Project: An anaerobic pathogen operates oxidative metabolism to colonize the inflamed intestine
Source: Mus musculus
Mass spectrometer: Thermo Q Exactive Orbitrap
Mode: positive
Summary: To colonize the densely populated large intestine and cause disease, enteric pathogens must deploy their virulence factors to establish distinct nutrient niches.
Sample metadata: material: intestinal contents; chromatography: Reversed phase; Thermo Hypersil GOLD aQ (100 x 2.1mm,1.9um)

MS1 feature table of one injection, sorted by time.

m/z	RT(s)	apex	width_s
317.218	64	1.3e6	2
189.087	64	1.3e6	3
244.129	64	1.3e6	3
333.213	64	1.1e6	3
214.130	64	9.7e5	2
448.204	64	7.9e5	7
161.092	64	8.7e6	1
319.125	64	6.3e6	4
287.135	64	5.6e6	2
88.076	64	4.6e6	2
306.093	64	2.9e6	4
494.209	64	2.8e6	3
231.145	64	2.7e6	2
363.114	64	2.5e6	4
264.119	64	2.3e6	3
202.071	64	1.7e6	3
407.177	64	1.7e6	3
218.114	64	1.7e6	3
339.140	64	1.7e6	3
328.106	64	1.6e6	3
460.166	64	1.3e6	2
302.135	64	1.1e6	3
504.192	64	1.1e6	2
347.229	64	1.0e6	3
360.224	64	9.8e5	2
217.082	64	9.8e5	4
303.203	64	9.7e5	3
172.119	64	9.1e5	2
336.104	64	8.9e5	4
272.088	64	7.7e5	4
212.113	64	4.4e6	3
195.086	64	2.6e6	3
198.097	64	1.8e6	4
360.150	64	1.8e6	4
450.147	64	1.3e6	4
81.034	64	1.1e6	3
445.240	64	1.0e6	4
245.136	64	9.4e5	2
374.166	64	9.1e5	4
323.145	64	8.8e5	4
505.188	64	8.8e5	4
255.098	65	5.6e6	3
269.113	65	4.7e6	3
246.108	65	3.2e6	4
359.156	65	2.4e6	4
159.051	65	1.9e6	3
162.076	65	1.7e6	4
522.203	65	1.6e6	4
286.053	65	1.5e6	4
359.167	65	1.5e6	3
109.028	65	1.4e6	3
218.125	65	1.4e6	2
127.039	65	1.3e6	3
260.124	65	1.3e6	6
133.074	65	1.0e6	2
416.177	65	1.0e6	3
506.209	65	9.1e5	5
97.029	65	8.7e5	5
126.066	65	8.4e5	3
395.123	65	8.4e5	4
346.134	65	7.5e5	5
70.065	65	6.5e6	3
333.140	65	3.1e6	7
329.157	65	2.4e6	3
281.080	65	2.4e6	3
249.108	65	2.1e6	5
184.064	65	1.6e6	3
369.150	65	1.5e6	3
390.162	65	1.5e6	5
249.156	65	1.4e6	2
310.176	65	1.3e6	2
220.082	65	1.2e6	6
375.224	65	1.2e6	3
353.155	65	8.6e5	5
304.114	65	8.5e5	4
335.156	65	7.5e5	5
85.029	65	7.4e5	4
338.101	65	7.4e5	3
148.133	65	8.0e6	2
351.176	65	7.0e6	3
191.103	65	4.4e6	4
219.098	65	3.7e6	2
249.072	65	2.7e6	4
222.097	65	2.7e6	3
330.139	65	2.5e6	4
171.076	65	2.5e6	3
322.124	65	2.4e6	4
228.050	65	1.7e6	4
173.042	65	1.3e6	4
322.143	65	1.2e6	3
117.068	65	1.0e6	3
238.155	65	9.6e5	3
462.219	65	8.1e5	4
204.087	65	5.4e6	4
206.152	65	2.6e6	5
264.071	65	1.9e6	7
406.157	65	1.9e6	5
160.097	65	1.9e6	4
364.098	65	1.8e6	5
246.061	65	1.6e6	5
